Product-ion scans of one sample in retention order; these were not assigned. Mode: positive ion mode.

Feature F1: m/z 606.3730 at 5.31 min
m/z  RA
133.0810  98
175.0919  21
177.1079  100
178.1111  18
195.1193  47
199.0926  28
217.1028  26
221.1348  38
228.1258  27
239.1458  88
243.1209  50
250.1372  37
272.1522  32
283.1731  61
287.1479  84
294.1660  37
309.1913  19
327.2012  58
331.1751  64
371.2288  46
375.2007  64
415.2551  50
419.2278  40
459.2806  28
463.2548  19
503.3076  21
589.3465  47
589.8483  31

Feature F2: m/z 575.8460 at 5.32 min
m/z  RA
133.0806  79
177.1092  48
181.0811  26
194.1110  100
195.1183  46
243.0844  30
269.1349  48
278.2464  27
281.1357  31
283.1727  37
287.1461  25
309.1923  26
327.1970  25
331.1748  31
338.1905  23
347.2018  23
379.1656  34
383.9924  24
390.0163  27
397.9911  29
403.0085  23
446.8876  25
456.8326  25
471.9532  28
500.9216  38
500.9725  38
502.9695  42
525.3167  30

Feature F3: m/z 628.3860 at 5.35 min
m/z  RA
133.0808  90
177.1079  100
194.1107  25
195.1185  51
199.0918  34
219.1201  20
221.1358  33
239.1454  71
243.1197  65
250.1399  30
261.1299  19
283.1739  57
287.1471  63
305.1557  22
316.1786  27
327.2002  75
331.1741  52
371.2263  48
375.2004  45
415.2557  50
459.2811  27
463.2560  24
476.3065  24
540.9293  21
558.9411  23
611.3603  36
611.8564  24
619.8724  16

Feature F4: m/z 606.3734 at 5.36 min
m/z  RA
133.0813  45
163.0722  17
172.1287  30
175.0924  18
177.1082  100
194.1113  40
195.1167  31
217.1060  16
221.1344  66
239.1459  46
243.1210  28
265.1638  24
283.1736  34
287.1454  43
289.1597  19
305.1605  20
310.1565  17
331.1750  17
371.2258  41
375.1999  25
382.9563  19
415.2552  29
459.2805  35
460.2827  24
464.2575  18
551.3115  23
567.3340  17
589.3430  19

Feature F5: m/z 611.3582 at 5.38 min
m/z  RA
133.0806  83
175.0919  47
177.1073  100
185.1127  19
194.1126  70
195.1177  41
221.1362  31
226.1397  19
233.1235  31
239.1450  43
243.1202  19
274.1339  20
283.1735  30
287.1475  26
303.1496  19
313.1536  22
327.2021  34
331.1761  20
355.0724  30
364.2075  20
369.2383  19
398.9784  20
415.2555  51
419.2295  29
440.8940  24
507.2838  20
516.8380  24
561.9191  23

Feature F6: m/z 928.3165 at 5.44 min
m/z  RA
194.1107  15
208.1272  5
212.1201  5
304.2577  7
306.1285  5
309.2164  5
339.9794  5
375.0556  4
379.7935  5
463.8067  5
465.1165  4
507.9059  5
571.8287  4
586.4974  5
593.4731  5
622.1920  5
623.1954  10
702.9753  4
800.4161  6
858.7704  4
888.3125  4
890.3216  5
906.3317  13
907.3401  22
908.3395  10
909.3483  6
926.3193  11
928.3166  100

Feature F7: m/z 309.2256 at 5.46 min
m/z  RA
136.9906  43
138.0493  42
140.1031  53
145.0966  39
147.0752  61
149.9349  30
154.9731  31
155.1003  35
161.0903  42
164.8688  45
179.0440  41
184.8654  33
192.0948  40
193.8362  38
194.1112  42
198.9629  40
211.0628  41
217.0480  54
218.0525  32
227.8821  31
228.0859  53
235.8352  40
236.9094  35
246.0563  47
254.8652  44
277.0767  44
290.2081  100
307.2378  51

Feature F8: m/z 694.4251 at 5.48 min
m/z  RA
133.0807  68
177.1081  100
194.1111  38
199.0929  23
219.1188  38
221.1358  53
239.1467  54
240.1501  22
241.1313  22
243.1194  26
254.1400  24
265.1630  51
283.1720  49
287.1466  58
327.1991  73
331.1741  29
371.2280  44
375.2000  23
415.2552  22
419.2290  44
459.2825  30
463.2514  23
503.3089  26
619.9050  49
620.8998  36
659.4022  23
677.4016  27
679.8745  22

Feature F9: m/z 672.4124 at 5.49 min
m/z  RA
110.0962  22
127.0931  18
177.1069  23
194.1110  100
195.1165  48
208.1267  33
219.1167  18
222.1385  19
226.1373  22
265.1610  31
269.1405  20
272.1516  21
279.1408  18
331.1759  22
332.1759  23
365.9524  20
439.1078  18
458.7292  21
459.2873  25
472.1445  19
501.0016  18
537.2166  18
544.0927  19
547.3414  22
573.0290  22
600.8956  20
638.0324  20
647.7007  23

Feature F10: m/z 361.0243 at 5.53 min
m/z  RA
123.9477  10
151.0701  11
155.0769  16
159.0365  10
169.1188  10
173.0746  12
181.1301  10
184.1534  14
185.9255  10
191.0290  15
194.1114  73
217.1034  12
239.0233  20
241.0371  18
242.9013  11
258.9190  34
260.8980  100
270.8950  12
274.9138  64
275.0694  10
275.9128  12
276.9105  24
277.0689  11
278.9106  19
284.9386  10
286.8887  20
292.9251  14
332.6541  10

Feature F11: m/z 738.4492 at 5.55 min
m/z  RA
133.0813  35
147.0966  24
157.0823  37
177.1090  34
194.1114  100
195.1171  31
208.1274  38
209.0883  23
221.1349  75
239.1435  54
244.1210  23
245.1340  30
272.1515  37
283.1747  47
292.1447  25
327.2002  48
367.1219  25
373.2223  24
379.7269  25
415.2506  42
419.0283  38
419.2285  24
660.8638  26
661.9763  24
671.0034  32
686.0456  29
702.4052  33
721.9326  24

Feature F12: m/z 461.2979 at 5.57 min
m/z  RA
116.0658  15
143.0770  8
155.1026  4
160.1283  6
161.0870  62
162.0913  5
169.1289  4
171.0720  100
172.0764  16
172.1272  7
177.1076  5
182.9478  4
187.1401  43
188.1455  5
189.0828  75
194.1097  7
212.0979  4
215.1346  8
226.1511  6
256.1627  41
257.1665  6
262.1380  8
273.2154  42
274.2179  5
284.1588  54
285.1624  9
286.8785  7
304.8408  4

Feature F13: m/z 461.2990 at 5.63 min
m/z  RA
155.1008  12
161.0884  24
162.0928  12
171.0717  100
172.1282  15
187.1393  18
189.0833  65
190.0853  9
194.1104  19
200.9297  11
201.1068  10
214.9460  9
215.1350  16
228.0487  9
240.1276  9
256.1640  40
261.0367  9
273.2178  18
284.1580  34
286.8758  17
291.1177  12
304.8458  12
304.8888  12
320.8680  14
322.8538  19
324.8538  12
334.8813  9
356.9578  10

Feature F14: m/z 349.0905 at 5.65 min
m/z  RA
135.0764  32
143.1196  35
160.9844  42
170.1185  34
171.0759  37
180.0981  41
181.1875  34
183.0768  53
186.1443  39
193.0449  100
194.1118  82
204.0303  32
205.0445  35
205.0828  44
206.8187  43
211.0581  41
215.0662  41
220.9752  34
227.1953  35
231.2108  39
239.0647  42
241.0826  32
247.1270  35
261.0028  33
268.9228  34
269.0769  85
276.8947  84
293.2585  38

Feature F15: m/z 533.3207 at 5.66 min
m/z  RA
172.1286  44
177.1077  47
194.1113  100
197.0882  73
207.0281  44
207.0754  57
208.1288  67
210.1043  46
211.1417  43
219.1196  43
225.0814  38
227.1006  41
273.2175  45
283.2830  46
309.1481  62
310.1595  57
311.1646  90
326.9588  37
329.1798  44
337.1797  52
343.1624  37
357.1502  37
372.0062  38
377.1826  37
455.1958  70
521.0982  41
521.6013  46
530.2390  37

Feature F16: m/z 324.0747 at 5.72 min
m/z  RA
125.0903  3
141.0068  4
154.1181  69
171.1442  11
172.1287  11
173.0934  4
180.9390  61
181.9382  12
182.9413  5
184.9501  3
191.9512  3
195.0770  3
196.9346  37
197.9364  5
198.9512  100
199.9502  12
200.9483  11
214.9464  20
216.9618  27
217.9612  6
218.9573  5
232.0032  9
232.9564  15
233.9566  7
240.0443  3
250.0127  4
252.0679  3
279.0918  8

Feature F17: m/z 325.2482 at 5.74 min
m/z  RA
121.0242  5
135.1133  4
137.0911  4
154.1176  100
155.1012  8
155.1219  8
159.1123  4
171.1446  24
172.1470  5
172.8589  5
180.8647  4
180.9393  46
181.9410  9
182.9357  14
184.8565  4
196.1647  5
196.9349  34
197.9351  5
198.9509  74
199.9513  11
200.9478  4
214.9468  18
216.9618  52
217.9644  9
232.0040  9
232.9556  14
266.8397  4
279.0913  9

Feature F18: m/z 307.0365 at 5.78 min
m/z  RA
121.0225  51
121.0595  47
122.0285  41
125.1028  44
128.8683  46
132.9370  42
149.0909  78
150.1208  44
154.1142  42
159.9310  43
160.9992  62
162.8710  52
164.8680  85
165.1222  50
168.8626  100
170.0163  46
180.8643  45
186.8749  43
201.1559  49
213.8625  85
215.0143  42
229.0359  49
231.1349  79
247.1291  46
252.1311  42
291.0656  44
303.2809  78
304.2828  75

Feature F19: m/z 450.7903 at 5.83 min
m/z  RA
155.1027  24
172.1296  57
177.9195  21
194.1106  100
208.1250  42
211.1400  22
215.1229  37
227.0380  22
227.0787  25
235.0946  22
254.1036  31
259.0603  30
265.0657  27
275.0901  24
276.8659  23
279.0881  22
280.1205  28
290.0389  25
292.0161  22
310.1561  24
315.1061  21
337.1745  25
339.0042  28
415.1954  29
434.2168  23
435.3347  23
436.2432  24
447.3145  22

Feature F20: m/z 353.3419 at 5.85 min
m/z  RA
143.1210  3
157.1354  4
185.1658  5
194.1116  5
199.1839  4
211.1403  3
213.1985  5
227.2145  4
231.2113  3
241.2317  7
245.2255  4
255.2484  3
273.2591  4
309.2959  7
310.2974  3
311.3121  100
312.3143  24
329.3228  100
330.3253  27
331.3231  5
350.2283  4
351.2110  4
353.3416  15

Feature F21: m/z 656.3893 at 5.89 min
m/z  RA
149.0403  33
170.1120  27
194.1118  70
214.1138  42
220.1235  34
222.1405  34
226.0791  39
244.0913  58
267.0480  26
289.0429  30
311.0932  30
311.3113  100
312.3142  59
313.1500  37
315.1635  28
326.2292  35
329.3222  45
330.3271  33
331.1183  34
343.1650  35
358.8229  43
393.2975  38
413.0174  31
478.8916  28
600.8933  44
608.8532  35
639.6295  47
640.6368  28

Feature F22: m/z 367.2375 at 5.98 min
m/z  RA
147.1133  6
153.0874  8
154.9781  7
165.0012  7
165.0876  8
176.1394  19
183.1335  22
194.1117  100
195.1154  12
196.9764  7
200.1618  13
208.8982  7
210.0047  6
222.1419  12
226.9116  13
229.1325  10
236.9068  9
244.1545  21
244.8771  12
247.1671  8
253.9944  12
256.2606  7
261.0270  32
279.0411  7
279.0698  6
287.0263  6
297.0461  10
365.1893  8

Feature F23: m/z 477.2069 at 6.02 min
m/z  RA
158.9585  16
194.1125  45
200.1611  55
222.1437  65
223.1471  26
227.0654  16
240.1535  17
250.1068  14
257.0878  17
284.0336  15
290.0596  23
314.1747  100
315.1799  35
316.1805  15
331.1389  31
344.1681  28
346.1478  36
347.1509  15
357.1948  67
358.1992  24
375.1519  20
388.1566  70
389.1640  14
390.1753  39
457.1383  18
459.1996  15
475.1394  16
477.2075  59

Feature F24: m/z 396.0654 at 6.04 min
m/z  RA
183.1344  6
194.1113  39
195.1159  6
200.1611  26
222.1430  100
223.1463  15
231.0962  3
311.1649  5
393.2985  9

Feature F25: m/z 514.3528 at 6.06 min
m/z  RA
139.1058  11
140.1020  12
154.1183  45
155.1206  11
157.1295  13
171.1452  75
172.1286  25
194.1117  42
200.1609  13
208.1261  19
215.9735  15
222.1424  100
223.1498  11
225.0420  18
228.0504  12
234.1459  17
255.0906  13
262.0291  11
278.0001  13
290.0592  18
307.0256  12
318.2388  17
319.2420  12
325.2494  14
346.8453  13
357.2411  12
364.8584  16
387.1660  34

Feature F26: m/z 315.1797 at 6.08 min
m/z  RA
109.0956  27
121.0971  38
123.1103  27
124.1065  33
140.0270  24
148.0573  24
149.0909  25
151.1046  42
154.1163  24
154.9975  49
159.1095  28
168.0066  43
169.0130  30
169.0953  26
172.1283  30
173.1304  29
181.8593  24
192.8375  33
195.0447  29
218.0466  26
226.0506  32
227.0953  26
236.9666  27
238.1093  43
249.0613  38
256.2600  100
279.1924  28
302.2477  61

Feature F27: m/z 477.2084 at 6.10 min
m/z  RA
194.1115  3
200.1609  3
222.1441  12
314.1742  100
315.1792  27
316.1823  9
344.1676  6
346.1466  32
347.1540  26
348.1581  5
356.1866  14
357.1923  49
358.1964  13
360.1619  13
361.1644  4
367.1977  3
372.1640  6
373.1663  3
382.2242  5
388.1579  77
389.1601  14
390.1727  33
391.1787  9
415.2053  8
431.2003  5
459.1951  6
460.2007  3
477.2066  32

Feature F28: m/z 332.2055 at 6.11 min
m/z  RA
121.0961  69
131.0807  60
137.0899  65
144.0443  38
148.9280  45
149.1286  42
151.9457  39
156.0060  40
164.9023  40
170.0198  37
174.1247  46
182.0916  38
186.9041  46
195.0302  39
196.0378  88
196.9323  37
196.9734  64
198.0520  42
200.8660  39
200.9288  61
201.0169  40
214.9483  47
220.1289  38
228.8710  45
238.1084  56
253.0821  36
254.0822  100
272.0926  53

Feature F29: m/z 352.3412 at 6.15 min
m/z  RA
127.0894  25
141.9661  23
151.0688  26
152.1019  25
165.0492  26
169.0145  26
171.0971  32
171.1504  30
174.0506  32
183.1320  67
189.9584  25
194.1114  39
195.1343  48
200.1606  100
207.9673  35
208.0786  24
211.1385  36
217.1192  29
222.1434  27
225.1126  30
227.1977  23
235.1492  24
237.1065  24
262.0261  27
266.0816  40
290.1718  26
295.2738  23
349.2812  51

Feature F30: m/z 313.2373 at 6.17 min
m/z  RA
119.0801  32
121.0984  38
137.0541  28
145.0962  36
147.1113  39
149.0934  33
154.1182  29
155.1016  100
156.8850  21
158.0999  22
164.8688  23
165.1248  21
170.1072  18
172.1303  39
175.1067  30
177.1597  25
193.0594  18
204.0389  18
207.0277  21
209.8680  32
211.0598  24
211.9363  18
218.0475  25
229.0137  18
243.0253  18
256.2600  50
257.2661  20
277.2122  18

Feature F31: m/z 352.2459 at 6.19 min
m/z  RA
127.0883  6
143.1203  3
171.1516  4
194.1110  5
199.1845  5
200.1610  7
213.1991  6
227.2164  3
231.2106  4
241.2312  4
251.2710  4
255.2467  3
281.2632  3
287.2742  4
301.2906  3
309.2962  7
311.3114  91
312.3144  26
313.3137  4
329.3220  100
330.3254  28
350.2305  10
352.2458  95

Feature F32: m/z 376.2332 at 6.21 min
m/z  RA
127.0356  16
135.0728  17
147.0749  26
147.1110  15
149.1276  23
153.0849  14
154.1182  18
155.1015  46
165.0854  32
170.1854  39
180.0428  21
182.1867  19
194.1100  55
208.0939  16
210.1055  25
211.1418  21
215.1248  21
222.1429  25
224.1989  22
228.1946  17
248.1966  20
249.0824  19
249.9280  15
295.1950  17
296.2192  80
314.2322  100
315.2352  39
342.2267  54

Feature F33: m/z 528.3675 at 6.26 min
m/z  RA
154.1180  65
155.1202  20
170.1120  10
171.1454  100
172.1283  12
172.1481  11
194.1134  9
195.1140  15
219.1706  10
222.1439  28
234.1432  55
235.1456  13
252.1543  11
262.0553  8
291.1988  11
305.2219  18
306.2052  24
307.2054  9
309.2163  9
311.1629  13
323.2320  39
324.2156  11
327.2107  9
341.2433  47
343.0187  9
348.0732  9
414.2718  9
521.5946  10

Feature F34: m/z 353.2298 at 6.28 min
m/z  RA
127.0879  4
157.1364  4
167.1746  3
171.1513  5
185.1676  3
194.1116  5
199.1827  5
200.1597  3
203.1780  4
212.1615  3
213.2006  6
227.2155  4
241.1503  3
241.2323  4
245.2278  5
255.2479  3
259.2422  4
273.2595  4
309.2959  8
311.3118  94
312.3148  18
329.3228  100
330.3257  32
331.3255  6
337.2201  3
350.2295  13
351.2221  4
353.2299  8

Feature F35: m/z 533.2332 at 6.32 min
m/z  RA
158.1106  9
194.1106  43
210.1074  10
222.1442  16
234.1427  44
253.1393  7
292.0883  6
297.0736  8
302.0587  10
329.2136  12
352.8477  8
397.2957  7
446.1975  7
448.0602  7
450.0848  7
495.2014  8
512.1452  7
514.7682  8
515.1001  7
517.8500  9
521.0934  13
521.5966  6
529.1464  7
530.3658  8
531.1820  9
531.2564  10
531.2931  11
533.2334  100

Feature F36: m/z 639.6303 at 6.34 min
m/z  RA
127.0883  23
133.0439  29
134.0437  27
172.1536  23
194.1111  100
222.1438  23
227.2142  31
234.1431  92
235.1459  46
237.1066  21
238.1396  23
246.0550  33
258.9561  18
277.1388  20
278.0759  22
279.2076  23
283.2809  33
291.1164  21
309.2954  22
311.3118  62
312.3120  22
329.3232  89
336.1935  20
353.2118  18
385.1859  27
402.9027  24
459.2198  19
524.9562  23

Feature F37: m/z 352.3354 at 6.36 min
m/z  RA
127.0879  5
171.1528  4
185.1683  5
194.1111  5
199.1827  5
203.1779  3
212.1610  6
213.1992  3
227.2162  5
241.2318  6
245.2266  4
255.2483  5
259.2436  4
281.2635  3
302.0582  4
309.2956  11
310.0523  4
310.3002  4
311.3118  97
312.0498  7
312.3147  26
313.3128  3
329.3227  100
330.3256  28
349.1945  4
350.2290  12
352.3391  39

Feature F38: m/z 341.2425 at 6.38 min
m/z  RA
119.0798  15
121.0587  12
125.0900  17
132.9343  13
133.0954  13
135.0746  13
149.0901  17
152.1023  25
154.1170  100
155.1022  14
155.1211  14
171.1175  15
171.1447  58
172.1301  18
175.1052  14
176.9257  20
184.2003  12
193.1199  12
194.9374  45
202.9376  11
204.9344  41
211.1414  17
234.1439  19
240.2300  29
241.0712  12
250.1086  38
273.8632  13
328.2841  12

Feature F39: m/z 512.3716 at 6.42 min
m/z  RA
154.1174  47
155.1029  4
155.1222  6
170.1136  6
171.1449  100
172.1289  5
172.1482  9
174.9461  4
192.9565  3
194.1121  7
202.9547  5
215.9736  4
234.1439  10
305.2210  8
306.2039  9
307.2390  4
308.2222  7
323.2320  16
324.2340  7
325.2472  26
326.2475  4
341.2424  14
381.2368  3
387.1662  4

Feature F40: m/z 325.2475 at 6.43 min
m/z  RA
119.0794  60
131.0800  27
141.9289  36
143.9149  29
147.1120  73
154.1189  44
155.1012  84
172.1296  80
174.1077  28
175.1053  46
178.9582  27
180.8380  34
185.1283  33
189.1225  38
195.1124  33
216.9608  40
217.1199  34
225.8351  31
235.0162  26
237.0275  26
244.7912  33
246.8252  27
248.0445  31
249.0735  27
253.9576  28
279.0937  100
282.0555  27
291.1951  45

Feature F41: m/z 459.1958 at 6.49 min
m/z  RA
385.1582  11
386.1614  3
387.1743  2
399.1739  6
400.1812  4
415.2048  1
416.1767  4
439.4053  1
444.1726  28
445.1761  8
446.1761  3
459.1965  100

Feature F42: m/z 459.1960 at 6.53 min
m/z  RA
114.0966  2
172.1269  3
184.9068  2
194.1110  7
210.0752  2
224.9321  3
234.8595  2
241.0736  3
247.0872  2
252.0368  3
263.0417  3
279.0289  3
289.7867  3
299.1488  2
308.2926  5
318.2382  3
326.3031  3
385.1571  17
386.1611  4
387.1720  4
399.1740  6
400.1807  4
416.1765  4
439.4008  25
440.4041  5
444.1725  27
445.1758  5
459.1964  100

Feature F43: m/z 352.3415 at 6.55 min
m/z  RA
125.1279  17
131.9267  22
133.9228  20
139.9188  22
141.1037  24
150.9277  19
154.1172  100
155.0085  16
163.1063  26
166.1196  25
169.9964  16
171.1455  19
182.1520  20
187.0907  21
188.0069  16
189.9586  17
194.1095  28
195.1132  22
199.1763  21
208.1270  19
210.8761  20
215.0139  17
236.9759  21
245.0765  17
249.0766  18
254.8645  40
256.1702  18
350.2265  53

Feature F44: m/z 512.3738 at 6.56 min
m/z  RA
141.0853  16
154.1178  76
157.1283  16
171.1161  13
171.1451  100
172.1284  41
174.9456  19
184.0166  13
192.9565  27
194.1112  35
202.9527  27
203.0504  14
212.0337  12
215.9734  46
216.9754  12
234.1424  20
307.2093  16
308.2194  16
323.2311  54
341.2413  13
361.1283  13
371.7954  17
387.1650  45
388.1659  17
405.1768  22
441.2666  14
457.2440  25
458.2460  18

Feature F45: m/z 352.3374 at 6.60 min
m/z  RA
113.0729  38
125.1261  26
153.0853  28
154.1169  48
154.9995  30
171.9427  25
173.0912  25
176.1511  32
179.1053  24
180.0965  35
180.9904  26
182.1505  60
189.9603  26
192.0066  26
194.1100  66
201.1265  33
201.1617  30
206.0363  24
207.9682  31
212.2310  24
217.0844  25
259.1686  25
260.0369  24
274.1832  24
295.2710  62
309.1780  23
311.0354  26
350.2311  100

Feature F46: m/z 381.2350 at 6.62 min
m/z  RA
167.1010  20
172.1283  31
185.1129  19
194.1109  87
195.1169  44
210.1056  30
211.1409  26
212.1213  26
214.1757  30
215.1238  29
222.1431  19
224.1239  30
235.1508  17
266.1363  21
295.1563  18
296.9654  20
336.9782  44
342.9723  38
344.9695  29
347.2429  100
348.2153  22
365.3274  22
377.2410  21
378.2300  28
379.1763  25
379.2178  26
379.2568  22
381.2359  69

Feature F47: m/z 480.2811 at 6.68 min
m/z  RA
172.1281  55
188.1240  49
191.1243  45
194.1095  98
203.0892  39
234.1445  60
236.1581  39
266.1709  55
294.2381  49
308.2214  70
311.2216  79
325.2497  63
350.2318  37
352.2444  43
400.1249  42
403.2358  37
404.1797  39
439.1568  52
445.2464  53
445.8001  48
457.1623  41
459.3047  44
464.9185  40
465.3832  55
466.3838  49
477.2628  81
478.3684  43
480.2813  100

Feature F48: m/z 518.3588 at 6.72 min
m/z  RA
154.1167  3
177.0504  2
179.0653  2
194.1114  12
198.1069  3
228.9052  2
236.1586  3
253.0380  2
270.0238  2
272.0188  2
288.1556  3
295.1639  3
306.0722  2
315.1342  2
322.1956  3
323.8702  3
334.2336  4
335.2696  2
345.9669  2
347.2308  27
348.2319  8
349.0875  2
381.2309  3
441.1874  2
500.2009  3
515.2232  23
516.2303  10
518.3589  100

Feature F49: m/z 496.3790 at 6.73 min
m/z  RA
154.1183  66
155.1003  5
155.1218  8
158.9065  3
171.1447  100
172.1285  4
172.1474  15
182.1503  4
194.1106  14
205.9461  4
211.1413  3
236.0415  4
238.8261  3
257.1817  3
262.0252  4
270.0206  4
277.2153  4
282.2798  5
307.2372  8
308.2226  6
310.1958  6
324.2123  3
325.2483  23
326.2489  5
360.2142  6
372.2173  6
391.2049  3
443.2780  3

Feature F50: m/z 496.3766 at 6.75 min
m/z  RA
154.1177  39
155.1203  6
171.1444  100
172.1481  10
185.1600  3
194.1112  8
199.1779  4
269.0097  4
277.2130  3
280.1857  3
292.2236  4
308.2216  6
325.2481  26
326.2501  6

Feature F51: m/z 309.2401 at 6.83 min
m/z  RA
133.0949  76
140.0638  68
144.9168  33
153.0848  30
155.1018  32
155.1216  29
159.1118  63
161.1310  34
164.8676  33
167.1015  45
171.1117  50
172.0717  50
174.1304  30
180.0185  29
185.1310  29
190.9967  35
191.1006  45
194.1124  38
206.0778  100
209.8693  36
212.0534  38
217.0125  32
220.0974  35
231.0806  32
234.0432  62
247.8232  33
255.8677  37
307.2191  31

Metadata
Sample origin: Aspergillus nidulans
Mass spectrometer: impact II
This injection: medium: AF6; strain: FGSC A4; method: Bruker impact II
Title: Aspergillus nidulans FGSC A4 in different media
